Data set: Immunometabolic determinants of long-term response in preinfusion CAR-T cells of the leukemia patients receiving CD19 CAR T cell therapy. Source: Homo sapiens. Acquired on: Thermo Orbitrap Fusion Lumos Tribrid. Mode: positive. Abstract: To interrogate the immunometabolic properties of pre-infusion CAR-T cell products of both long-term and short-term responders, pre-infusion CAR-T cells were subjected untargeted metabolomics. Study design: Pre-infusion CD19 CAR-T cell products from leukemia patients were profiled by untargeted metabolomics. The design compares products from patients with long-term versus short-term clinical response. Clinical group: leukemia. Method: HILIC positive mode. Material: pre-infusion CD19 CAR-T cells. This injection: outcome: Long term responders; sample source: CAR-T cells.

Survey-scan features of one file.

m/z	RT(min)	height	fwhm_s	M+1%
212.1645	1.01	4.4e5	11	-
139.0750	1.01	4.4e5	9	-
336.2019	1.01	4.3e5	4	-
279.2317	1.01	3.8e5	5	-
183.1016	1.01	3.0e5	10	-
113.0596	1.01	2.7e5	4	-
704.5187	1.02	1.5e6	4	49
437.1761	1.02	1.3e6	3	33
230.1750	1.02	3.6e5	4	-
577.5192	1.03	1.6e6	3	-
776.5581	1.03	1.0e6	3	-
87.3996	1.03	9.4e5	3	-
84.6205	1.03	8.7e5	3	-
774.5428	1.03	7.3e5	3	58
84.2851	1.03	5.5e5	3	-
797.5865	1.03	5.4e5	3	-
87.4014	1.03	5.0e5	3	-
87.1757	1.03	4.8e5	2	-
772.6187	1.03	4.6e5	4	60
87.5112	1.03	4.0e5	2	-
89.8424	1.03	3.7e5	3	-
84.2867	1.03	2.9e5	4	-
87.0633	1.03	2.5e5	3	-
81.3960	1.03	2.2e5	3	-
90.0681	1.03	2.2e5	3	-
744.5898	1.04	1.6e6	3	44
84.5107	1.04	1.1e6	3	-
740.5222	1.04	1.0e6	4	32
718.5364	1.04	1.0e6	4	51
794.5672	1.04	9.6e5	3	49
720.5527	1.04	9.0e5	3	-
716.5587	1.04	8.7e5	3	-
754.5378	1.04	8.0e5	3	45
798.5992	1.04	8.0e5	3	41
742.5375	1.04	7.6e5	3	-
467.3013	1.04	7.1e5	3	45
692.5585	1.04	6.7e5	3	34
790.5380	1.04	6.3e5	3	42
764.5217	1.04	6.3e5	3	-
401.2622	1.04	6.0e5	3	-
690.5427	1.04	5.9e5	3	33
533.3407	1.04	5.7e5	3	-
742.5750	1.04	5.7e5	3	42
489.3144	1.04	5.5e5	3	69
577.3675	1.04	5.5e5	2	73
778.5723	1.04	5.2e5	4	-
555.3538	1.04	5.0e5	2	44
603.5345	1.04	5.0e5	4	-
199.9991	1.04	4.9e5	3	-
511.3273	1.04	4.9e5	3	60
761.4801	1.04	4.9e5	2	-
664.5276	1.04	4.8e5	2	-
445.2880	1.04	4.8e5	3	34
154.9773	1.04	4.4e5	3	-
84.6222	1.04	4.2e5	3	-
81.3945	1.04	4.2e5	3	-
98.9841	1.04	3.6e5	6	-
764.5971	1.04	3.3e5	3	-
764.5583	1.04	3.2e5	3	-
708.8462	1.04	3.1e5	2	-
599.3807	1.04	3.1e5	6	-
728.5219	1.04	2.8e5	3	-
665.4203	1.04	2.8e5	2	-
158.9724	1.04	2.7e5	3	-
638.4047	1.04	2.7e5	3	-
84.3966	1.04	2.6e5	2	-
87.2873	1.04	2.4e5	3	-
87.5128	1.04	2.4e5	3	-
190.1451	1.04	2.2e5	2	-
530.2337	1.05	9.2e5	5	32
423.2751	1.05	5.5e5	3	-
696.4378	1.05	5.3e5	3	-
326.3782	1.05	4.8e5	3	-
716.5215	1.05	4.4e5	3	-
678.5063	1.05	3.9e5	3	-
379.2489	1.05	3.4e5	5	-
499.2955	1.05	3.2e5	3	-
256.2998	1.06	1.4e6	5	17
485.2800	1.06	1.1e6	3	-
652.4116	1.06	4.7e5	8	-
258.2792	1.06	4.1e5	8	-
332.3313	1.06	4.0e5	3	-
676.4539	1.06	3.8e5	3	-
740.4643	1.06	2.3e5	3	-
101.1073	1.06	2.0e5	20	-
692.5239	1.06	1.8e5	2	-
88.0755	1.07	1.4e6	2	-
202.2257	1.07	9.8e5	6	-
636.4234	1.07	8.4e5	6	34
304.2998	1.07	4.1e5	2	-
184.2059	1.07	4.1e5	5	-
189.1233	1.07	3.4e5	7	-
664.4560	1.07	3.3e5	7	-
100.1119	1.07	2.4e5	5	-
729.5904	1.08	3.3e5	8	-
274.2011	1.08	3.1e5	2	-
368.3519	1.08	2.3e5	2	-
290.2688	1.08	2.2e5	2	-
70.0650	1.09	2.7e5	8	-
214.2528	1.10	1.5e6	6	14
